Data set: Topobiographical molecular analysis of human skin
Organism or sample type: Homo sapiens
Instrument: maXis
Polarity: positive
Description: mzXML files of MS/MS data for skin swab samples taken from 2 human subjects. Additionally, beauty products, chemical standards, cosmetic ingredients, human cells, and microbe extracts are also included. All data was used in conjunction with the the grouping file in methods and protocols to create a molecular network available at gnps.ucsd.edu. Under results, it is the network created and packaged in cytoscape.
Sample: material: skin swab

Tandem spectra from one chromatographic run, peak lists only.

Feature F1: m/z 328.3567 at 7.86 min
95.0836 18
109.1013 21
111.1166 38
121.0994 21
123.1179 30
125.0940 29
125.1323 27
127.1105 18
142.1218 17
143.1428 21
149.0588 100
163.1451 29
171.1722 18
172.1021 19
209.1174 21
225.1876 17
254.2504 21
275.2718 21
293.2845 47
294.2809 33
310.3110 93
311.3084 19

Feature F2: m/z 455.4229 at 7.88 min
95.0836 28
107.0851 57
109.0951 30
115.1130 30
133.0833 32
142.1147 29
143.1043 55
157.1057 36
163.1501 43
199.1325 100
216.1827 37
217.1338 33
231.1954 32
239.2331 57
240.2382 34
241.1636 32
246.1414 33
266.2595 29
275.2591 30
313.2704 74
437.3016 29
439.3329 29

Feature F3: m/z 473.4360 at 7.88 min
125.0955 4
149.0276 3
153.0026 4
207.1469 3
217.1419 23
218.1418 6
218.9629 4
224.1565 4
239.2384 22
240.2352 5
313.2727 35
314.2753 7
315.2712 4
397.2323 4
437.3649 3
454.8745 3
455.3727 100
456.3737 29
457.3516 5
457.3829 6
459.3462 5
471.3477 5

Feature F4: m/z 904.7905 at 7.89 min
115.1109 39
147.1187 44
163.0777 41
173.1490 67
196.1401 43
231.1942 100
262.9543 44
289.2401 44
307.2505 46
365.2060 54
405.3331 39
411.1902 43
449.3290 61
495.3672 59
501.2263 41
507.2579 43
507.4012 39
605.3234 43
621.3503 43
887.6781 54
901.6227 43
902.6841 57

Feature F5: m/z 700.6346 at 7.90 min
118.0777 40
132.0738 48
133.0873 50
141.1115 40
163.0714 40
177.1199 72
209.1145 41
211.0597 43
244.1927 38
251.0724 53
309.1920 41
343.1477 48
413.2097 38
425.2086 59
448.2540 38
510.9049 41
540.4558 41
639.5208 41
647.4895 43
683.5275 100
684.5288 81
698.4117 41

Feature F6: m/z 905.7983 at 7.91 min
128.0650 68
135.1140 90
173.1531 100
174.1688 64
184.0879 64
217.1016 74
222.1458 71
232.1959 71
263.9255 64
265.0799 74
293.2030 81
333.1233 77
347.2728 100
359.1973 64
407.2407 64
465.3098 68
591.4240 68
645.3513 84
887.6693 74
888.6943 97
902.5817 74
903.6148 68

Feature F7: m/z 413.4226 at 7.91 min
105.0690 22
107.0835 8
123.1154 12
130.0783 8
131.0840 15
135.0775 15
149.1319 12
161.0996 9
187.1442 13
197.1270 11
199.1504 14
213.1723 10
241.1977 14
247.2469 13
255.2132 10
275.2690 14
355.3386 8
387.2937 8
395.3691 42
396.3700 16
411.3614 100
411.4321 8

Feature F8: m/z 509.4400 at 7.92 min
91.0564 77
111.0832 63
118.0929 66
123.0747 57
141.0502 66
142.1622 60
182.0596 57
187.1162 60
227.1279 60
251.1230 60
260.0383 60
261.1876 57
265.2548 100
332.2023 63
335.1950 80
453.2097 60
467.3321 80
469.3285 57
472.3354 69
475.3390 74
475.3736 57
492.3769 77

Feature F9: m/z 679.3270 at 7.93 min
78.0226 3
115.1109 3
123.0417 3
141.0643 3
141.0988 3
143.0739 3
191.1024 3
197.0824 3
236.1472 3
328.7507 3
335.1778 3
337.1040 57
338.1112 5
365.0883 3
365.1360 100
366.1397 26
367.1422 3
419.3134 3
421.3510 3
475.2956 3
636.4827 4
677.4500 6

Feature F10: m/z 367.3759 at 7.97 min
111.1171 3
125.1338 2
133.1011 5
143.0842 2
145.1014 3
147.1181 2
148.1207 2
157.0991 2
159.1143 6
173.1295 4
187.1480 3
193.1986 2
199.1455 2
201.1605 2
215.1754 2
219.2139 2
241.1951 2
247.2409 3
255.2141 2
261.2572 3
311.2832 2
365.1356 100

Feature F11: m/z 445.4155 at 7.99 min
129.0681 17
137.1018 15
145.1009 16
167.0844 16
171.1133 17
211.1505 19
215.1461 21
227.1839 21
235.1774 16
247.2405 19
259.1752 27
261.2560 21
273.1835 19
274.1848 24
288.2019 15
307.2469 15
409.3434 34
410.3432 29
413.3469 27
427.3553 100
428.3535 32
443.3488 18

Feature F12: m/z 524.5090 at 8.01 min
97.1007 6
128.9913 6
132.0577 6
133.0840 21
135.1208 6
151.0879 6
177.1094 17
195.1222 7
195.1416 7
239.1464 7
271.1544 11
283.1741 10
295.2255 17
313.3006 11
351.3239 6
475.3905 6
481.1255 7
506.3893 6
507.4240 100
508.4285 23
509.3955 10
509.4330 20

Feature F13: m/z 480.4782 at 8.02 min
111.1187 6
128.1617 5
133.0858 20
134.0909 5
135.0446 6
141.1120 14
173.0972 6
177.1100 13
178.0949 5
223.1305 8
227.1296 5
239.1472 43
240.1558 6
314.3089 6
436.3843 8
445.3659 8
452.3039 6
463.3990 100
464.4004 14
465.4015 17
477.3507 6
477.3823 9

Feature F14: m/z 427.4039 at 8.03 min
95.0847 42
107.0550 28
107.0860 40
109.1009 43
119.0822 38
121.0988 75
134.1035 39
135.1131 42
137.1310 40
147.1154 37
163.1488 34
189.1257 27
199.1166 31
205.1940 100
217.1915 80
231.2054 36
235.1697 46
409.3784 55
413.3419 26
421.2449 27
425.2886 38
425.3469 30

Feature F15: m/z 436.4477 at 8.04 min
121.1019 9
133.0833 23
133.1039 8
135.0838 8
145.1023 8
170.9563 8
177.1159 13
195.1216 31
196.1204 10
225.2471 9
230.0014 8
263.1120 8
269.2852 8
281.2517 8
313.3088 8
375.3449 9
419.3728 100
420.3450 38
420.3742 38
421.3387 11
421.3758 12
422.4209 8

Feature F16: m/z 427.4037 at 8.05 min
95.0831 15
107.0836 25
109.1002 18
149.1287 24
153.0886 19
177.1589 26
205.1954 100
206.1969 24
209.1526 30
217.1938 31
218.1926 16
219.2120 16
223.1675 41
231.2111 35
232.2149 18
235.1703 19
245.2251 21
317.2523 24
331.2620 19
408.3587 18
425.2851 29
425.3322 21

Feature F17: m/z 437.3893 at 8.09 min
142.0791 57
143.0857 84
144.0935 41
148.1212 38
159.1158 54
185.1318 41
187.1490 37
199.1462 41
211.1445 57
223.1441 53
235.1652 38
241.1635 43
250.1187 40
263.2315 41
281.1941 46
383.3324 46
419.3201 40
419.3796 60
420.3265 53
421.3541 47
422.3570 40
435.3216 100

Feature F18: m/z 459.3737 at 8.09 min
89.0448 28
109.0619 34
110.0691 30
131.0862 27
153.0911 28
188.1564 27
202.9930 27
210.9933 28
261.1840 28
283.2660 28
330.1543 30
387.3131 28
408.3165 28
423.3552 31
425.3415 23
429.2787 73
443.3534 27
444.2977 44
457.1925 27
457.3106 100

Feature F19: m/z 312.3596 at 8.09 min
91.1205 11
105.0308 30
147.1139 12
149.0592 100
167.1358 13
209.1178 11
213.2432 10
270.1569 10
285.0222 10
291.2046 10
302.6778 10
310.1414 9
310.7698 10

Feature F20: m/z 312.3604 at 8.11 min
105.0327 39
149.0600 100
154.0076 12
175.0278 11
185.1225 12
199.1251 15
245.8389 12
255.1718 11
257.2563 12
261.1422 13
271.9998 14
273.1947 13
274.0630 12
274.0926 12
288.6960 14
293.0293 11
309.9537 11

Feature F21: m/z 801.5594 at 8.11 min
107.0880 8
115.1108 4
162.1030 4
173.1129 4
217.0781 4
249.1826 6
307.2365 4
365.1369 31
366.1362 17
367.1462 5
373.2399 4
407.2085 4
435.3164 4
439.2578 4
455.3597 6
459.3226 100
460.3254 35
461.3311 8
463.2362 4
463.3518 4
799.5501 4
799.5981 11

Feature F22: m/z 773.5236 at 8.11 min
117.0881 7
161.1339 8
168.1165 9
263.2412 8
273.1684 7
291.2079 7
337.1057 43
338.1063 7
339.1240 7
367.2795 7
393.3544 7
459.3230 100
459.4356 7
460.3264 59
461.3306 16
463.3732 7
556.4759 7
611.5016 7
704.9896 7
755.9496 10
770.5933 7
773.5306 8

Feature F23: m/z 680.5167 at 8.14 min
133.1017 3
171.1072 3
191.1821 3
262.2068 4
271.2692 4
285.0558 3
285.8687 5
327.7635 4
328.2893 3
337.1053 43
338.1084 16
339.1069 3
365.0274 4
365.1354 100
366.1386 15
367.1425 4
391.1612 3
442.3928 4
495.3650 4
507.3582 5
677.4542 4
678.4698 7

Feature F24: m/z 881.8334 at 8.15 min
103.0692 5
123.1144 10
149.0931 4
175.1305 5
189.1628 4
207.1792 4
215.1789 4
235.1687 4
247.2061 5
285.2248 4
287.2369 11
305.9694 4
307.2817 4
309.2507 4
321.2097 4
367.3139 5
413.0670 5
430.2333 5
441.3720 100
442.3771 41
443.3734 7
723.4803 5

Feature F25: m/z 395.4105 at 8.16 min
105.0690 18
116.0599 20
133.1030 30
134.0948 18
139.1500 33
141.1682 20
145.0984 100
149.1319 25
155.1001 21
157.1073 20
159.1169 44
161.1292 39
175.1462 20
195.1245 34
199.1503 22
235.2414 20
255.2101 18
259.2468 19
275.2765 30
283.2426 22
363.3199 23
393.3437 26

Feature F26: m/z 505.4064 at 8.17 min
123.1188 56
184.8872 65
309.2768 100
311.2887 59
398.1996 56
409.3376 68
467.3600 44
502.3411 59
503.3560 56

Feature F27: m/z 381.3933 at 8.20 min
95.0831 19
115.0520 16
117.0684 35
118.0757 18
119.0849 16
123.1134 24
133.1005 84
145.1010 100
147.1157 45
149.1327 17
157.1024 26
159.1162 76
160.1217 24
173.1321 23
187.1431 17
199.1440 21
213.1649 35
227.1820 20
241.1951 20
242.2013 17
255.2123 30
261.2583 40

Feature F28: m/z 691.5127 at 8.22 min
123.0805 52
151.0954 30
173.1523 30
175.1370 32
177.1333 30
189.1107 30
209.0775 58
227.1302 47
228.1364 29
339.2880 39
341.0261 32
349.0065 38
349.3186 30
359.2503 38
387.3292 30
483.3654 91
484.3702 39
485.3759 32
652.4453 30
653.4638 48
689.4318 100
689.4898 90

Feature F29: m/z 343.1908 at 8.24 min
81.0277 6
105.0333 49
106.0353 5
120.0779 6
163.0748 100
164.0790 13
165.1190 6
176.0419 5
183.1072 6
241.2468 6
244.1397 4
299.3146 5
341.2386 10
341.2721 7

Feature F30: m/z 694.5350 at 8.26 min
107.0859 55
109.1013 55
125.0956 100
128.9417 52
141.1186 52
173.1522 57
215.1403 52
227.1259 93
239.1270 52
267.0971 55
343.1365 57
384.2360 60
405.3130 76
406.7191 55
423.2470 57
443.2698 76
492.4075 62
657.4788 67
691.3938 86
691.4506 79
692.2201 55
692.9631 55

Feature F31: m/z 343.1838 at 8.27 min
105.0335 48
123.0835 7
138.0322 7
163.0751 100
164.0802 5
184.8845 7
211.1059 6
299.3121 13
301.1371 6
327.2001 6
327.2453 6
341.1947 6
341.2773 5
341.3102 8

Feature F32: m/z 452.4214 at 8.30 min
93.0740 5
108.0385 5
119.0834 5
145.1022 5
149.1278 5
154.1271 5
160.1092 5
175.1171 6
196.1355 6
210.1477 5
215.1372 5
323.2471 5
339.3130 6
351.2007 6
386.3532 6
415.3565 20
433.3726 8
434.3629 100
435.3647 29
449.3232 6
450.3342 6
450.7615 5

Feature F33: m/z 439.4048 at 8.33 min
105.0716 46
107.0849 100
109.0980 34
111.1146 42
121.0650 36
121.0986 45
131.0845 54
133.1006 65
149.0943 35
162.1022 35
163.0761 51
189.1286 35
192.1857 36
233.1907 39
243.1716 47
283.2628 36
343.2574 49
370.3036 35
423.3575 41
425.3544 53
437.3561 41
437.3931 45

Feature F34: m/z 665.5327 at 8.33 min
108.0903 40
117.0903 37
141.1115 35
163.1197 40
170.1281 34
247.1750 38
277.2054 34
289.2503 72
301.7136 41
309.2733 38
322.2331 34
359.2161 35
360.1664 38
388.2454 53
389.2448 35
397.7952 37
483.3675 50
484.3758 47
599.4183 82
627.4683 41
662.4845 49
663.4784 100

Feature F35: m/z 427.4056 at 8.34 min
97.0988 73
105.0710 62
109.1014 65
115.0895 59
119.0866 59
123.0769 59
123.1232 78
147.0827 62
175.1463 68
189.1067 65
197.0991 65
201.1672 70
215.1783 65
231.2032 62
243.2057 62
248.2415 65
259.2341 81
267.2766 73
309.2577 68
329.2870 65
425.3338 100
425.3898 76

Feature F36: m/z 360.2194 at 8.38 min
105.0324 31
106.0413 1
117.0709 2
123.0438 2
155.0679 2
163.0749 100
164.0777 13
165.0847 2
236.9888 2
274.0300 2
277.1920 2
325.2033 3

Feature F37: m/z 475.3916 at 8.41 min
139.0759 22
143.0833 22
146.0955 24
154.9961 22
159.1347 22
171.0655 23
189.1093 23
190.1141 34
193.0819 39
211.0912 100
262.1100 22
266.2593 26
275.1270 29
275.2072 28
277.1423 23
305.2462 54
407.3688 24
431.3538 27
439.3601 39
473.3100 35
473.3546 27
473.4028 29

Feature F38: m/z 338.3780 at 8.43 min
107.0839 40
109.1025 19
111.1157 63
112.1186 32
114.0902 47
121.0976 24
123.1169 31
125.0944 71
125.1308 27
128.1069 23
149.1294 47
151.1454 19
153.1280 26
184.1634 35
188.0173 21
223.2346 19
233.2264 29
240.2299 37
303.3010 71
321.3140 100
322.3174 47
336.1901 37

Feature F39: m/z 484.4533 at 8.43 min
99.0448 6
101.0246 4
101.0608 8
105.0715 5
112.0912 5
122.1083 4
125.0589 6
129.0581 6
133.1049 7
141.1101 7
165.1293 4
175.1120 13
193.1215 37
194.1261 7
211.1329 100
212.1351 11
213.1417 7
257.2053 4
287.1811 4
441.3604 4
443.3383 5
444.1046 4

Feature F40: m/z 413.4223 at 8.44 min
105.0690 7
111.1166 7
131.0830 6
133.1020 7
145.1013 12
159.1163 29
161.1332 10
163.1135 7
173.1303 10
175.1480 8
177.1249 11
199.1473 6
219.1723 8
231.1701 7
247.2398 6
255.2109 8
287.2688 7
353.3170 8
395.3658 100
396.3683 26
397.3659 10
411.3626 16

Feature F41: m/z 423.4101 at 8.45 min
105.0690 9
107.0838 15
121.0989 14
123.1155 21
131.0831 9
133.0956 11
134.1073 10
135.1149 10
159.1133 11
175.1473 11
201.1627 12
205.1534 10
205.1935 13
217.1929 19
219.1735 21
231.2098 10
259.2047 12
313.2482 10
327.2673 100
328.2717 27
339.2677 24
340.2701 15

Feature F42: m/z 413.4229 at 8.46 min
105.0730 8
107.0859 9
109.1020 8
119.0826 11
133.1000 8
137.1327 9
145.0994 7
147.1155 11
157.1007 7
159.1161 25
161.1325 8
173.1286 15
177.1233 10
187.1469 8
199.1466 11
255.2076 8
301.1382 8
353.3174 14
395.3663 100
396.3699 31
397.3740 8
411.3606 48

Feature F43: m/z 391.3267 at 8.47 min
97.1007 6
105.0693 8
107.0859 6
111.1166 12
120.0910 6
121.0267 12
121.0975 8
128.0604 10
129.0676 8
131.0842 9
143.0831 7
145.1001 43
149.0224 100
150.0262 16
159.1180 18
160.9986 7
163.1526 7
167.0343 31
168.0411 7
213.1647 7
255.2088 8
275.2731 12

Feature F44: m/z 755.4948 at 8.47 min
107.0859 10
107.9642 9
133.1039 9
175.1275 10
211.1376 9
231.1003 11
239.2530 10
291.2146 9
294.1227 10
295.2319 10
307.1876 9
365.1352 100
366.1338 33
366.1828 10
406.3221 10
413.3739 10
446.2978 9
453.2473 19
473.9091 10
476.7440 10
507.3651 10
538.4362 10

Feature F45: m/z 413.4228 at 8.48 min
103.0509 12
105.0701 18
121.0656 12
129.0643 18
131.0869 19
148.1187 19
159.1186 21
161.1316 17
163.1464 19
171.1144 12
173.1316 15
197.1380 13
199.1490 12
201.1633 12
214.1658 16
235.2403 17
239.1730 12
255.2053 21
321.2094 14
339.2985 12
395.3642 100
396.3690 31

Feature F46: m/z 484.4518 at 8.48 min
91.0540 5
97.0635 5
99.0418 6
101.0603 6
133.0990 10
135.1208 6
137.0970 6
141.1114 12
147.0824 5
149.0590 5
175.1106 5
176.1157 5
193.1197 25
195.1326 13
203.1430 5
211.1321 100
212.1367 13
213.1531 21
233.0751 5
283.1714 10
315.2615 5
451.3697 8

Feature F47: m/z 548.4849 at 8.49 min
159.1372 18
171.1013 18
173.1516 45
195.1360 32
223.1662 18
239.2394 17
269.7137 32
277.2157 47
295.2278 100
298.7383 30
328.7611 17
330.2408 18
337.0994 17
347.2884 20
430.2989 18
533.4559 49
539.9109 51
540.4156 39
540.9105 39
542.3909 34
543.3953 33
546.3690 34

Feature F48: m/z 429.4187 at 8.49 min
93.0703 7
105.0669 7
143.0856 8
145.0975 8
157.0149 8
159.0845 9
163.1094 8
169.0923 7
174.0978 8
191.1050 8
198.1359 9
203.1458 8
221.1551 8
222.1664 8
233.1479 8
239.1791 8
261.2513 8
284.1131 9
332.2708 8
393.3807 8
411.3558 14
427.3570 100

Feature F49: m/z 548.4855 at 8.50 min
115.1121 27
117.0917 24
173.1516 48
174.1547 19
214.1539 23
233.1717 24
249.2121 21
277.2169 100
293.1703 16
295.2263 82
296.2307 19
298.7398 23
330.2347 17
338.1131 16
533.4606 21
539.9141 78
540.4124 85
540.9178 60
541.4161 20
542.3978 22
542.8860 46
545.4077 15

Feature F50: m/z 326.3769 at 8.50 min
112.0470 81
127.1083 100
158.9542 74
193.8385 93
251.9994 74
293.2097 70

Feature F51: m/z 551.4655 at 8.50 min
99.0777 22
115.1143 26
173.1519 55
277.2156 68
278.2152 28
295.2255 97
296.2320 37
533.4613 29
534.4608 28
539.9138 62
540.4174 90
540.9151 28
542.3868 100
542.4436 23
542.8897 43
543.4048 54
548.4283 99
548.9328 94
549.3682 27
549.4196 53
549.9360 27
551.4585 41

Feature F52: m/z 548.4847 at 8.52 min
115.1082 12
117.0903 10
173.1531 24
174.1556 16
231.1961 29
247.1937 10
270.2158 12
277.2189 19
295.2263 27
299.2426 11
307.2540 9
337.1041 15
338.1016 9
347.2869 10
350.2777 9
369.2618 9
539.9105 100
540.4165 40
540.9199 22
542.3842 26
542.8926 12
543.3855 12

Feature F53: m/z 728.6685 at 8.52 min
109.0661 20
127.0724 21
155.1051 21
163.0714 20
227.1286 38
230.1253 22
246.0728 21
249.1064 33
259.1829 20
282.1763 20
295.2376 22
327.1987 33
337.0998 30
453.2426 100
454.2448 31
657.2139 22
692.4553 24
709.4804 33
711.5609 28
712.5641 37
717.5352 21
726.5222 24

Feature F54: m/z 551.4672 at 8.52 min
117.0907 26
173.1520 52
175.1343 28
231.1989 24
239.2414 20
243.1747 41
259.2035 29
269.7174 33
295.2221 39
296.2305 26
299.2429 28
379.3537 20
533.4583 30
539.9092 50
540.4119 100
540.9169 45
542.3931 62
548.4279 92
548.9222 74
548.9972 22
549.4158 40
549.9265 32

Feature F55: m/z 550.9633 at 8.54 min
115.1104 26
117.0909 25
141.1144 14
173.1510 33
191.1767 14
195.1418 16
214.1501 15
231.1951 22
269.7225 16
272.1944 25
292.2201 17
489.7291 15
539.9087 88
540.4171 36
540.9199 20
541.4158 19
542.3908 54
542.8915 49
548.4249 100
548.9282 77
549.3784 23
549.4245 68

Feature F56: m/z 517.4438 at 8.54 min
107.0593 52
111.0643 37
123.1167 44
125.0545 43
129.9892 50
152.0794 39
177.0910 65
177.1306 39
191.0777 52
202.1102 46
213.1446 35
221.1543 41
233.1149 67
240.1798 35
245.1382 39
261.1423 41
272.2722 46
289.2876 35
366.1338 35
377.1984 100
498.8391 44
515.3679 61

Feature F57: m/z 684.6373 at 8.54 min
111.0811 40
191.1464 29
289.2335 29
290.2420 29
298.7373 29
309.1948 51
338.1122 63
339.2916 42
355.2855 30
365.1305 42
366.1441 44
367.1426 33
394.3411 30
399.1905 29
407.3674 33
423.3625 29
650.5135 29
667.5404 84
668.5394 100
681.5386 42
681.5854 35
682.5601 33

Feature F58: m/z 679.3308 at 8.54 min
101.0567 3
137.1135 4
157.1273 4
173.1497 5
175.1358 5
205.0406 3
233.1790 4
283.2554 5
330.2339 3
337.1055 54
338.1105 17
358.1996 3
365.1359 100
366.1400 35
367.1457 7
398.3983 3
439.3706 4
614.0670 4
663.4471 5
676.4841 4
676.6132 6
677.4592 4

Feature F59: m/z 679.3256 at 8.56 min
100.0837 3
173.1524 5
257.2151 3
265.2550 3
269.7162 3
278.1101 3
284.2704 3
312.3213 2
337.1040 52
337.1637 3
338.1072 17
356.7901 3
365.1365 100
366.1388 33
367.1389 4
403.2068 3
409.3462 3
425.3402 3
641.5543 3
655.5082 3
676.5242 3
677.4631 5

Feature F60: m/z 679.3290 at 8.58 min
111.0811 2
121.1108 2
141.1164 2
154.0966 2
183.1425 2
191.1053 2
233.1747 3
243.1439 2
299.2498 2
301.9073 2
317.1748 2
336.8353 2
337.0214 2
337.1038 53
338.1059 7
339.1132 5
359.9479 2
365.1361 100
366.1398 14
367.1394 3
676.6007 2
677.4565 4

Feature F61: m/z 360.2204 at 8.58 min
98.9077 2
105.0331 39
105.0589 2
106.0342 5
143.1097 2
145.1073 2
152.9979 2
163.0310 2
163.0755 100
164.0789 13
166.0864 3
168.9840 2
175.1254 2
177.1651 3
201.0462 2
268.1968 2
294.1812 2
316.2372 2
319.0649 2
323.2228 2
357.3010 2
358.3014 2

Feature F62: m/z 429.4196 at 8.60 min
95.0864 41
101.0567 38
105.0691 41
123.1145 41
126.1352 41
135.1193 43
146.0981 39
159.1174 57
174.1388 43
185.1312 41
187.1081 43
195.1308 43
222.1401 43
235.1685 39
271.2072 54
295.2495 44
383.3613 77
409.3442 61
411.3605 64
412.3626 87
427.3181 43
427.3506 100

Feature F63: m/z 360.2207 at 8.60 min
105.0328 29
106.0361 4
163.0462 2
163.0745 100
164.0787 14
165.0787 1
217.1575 2
260.2116 2
273.8954 2
324.1814 2
358.2072 2
358.2374 2
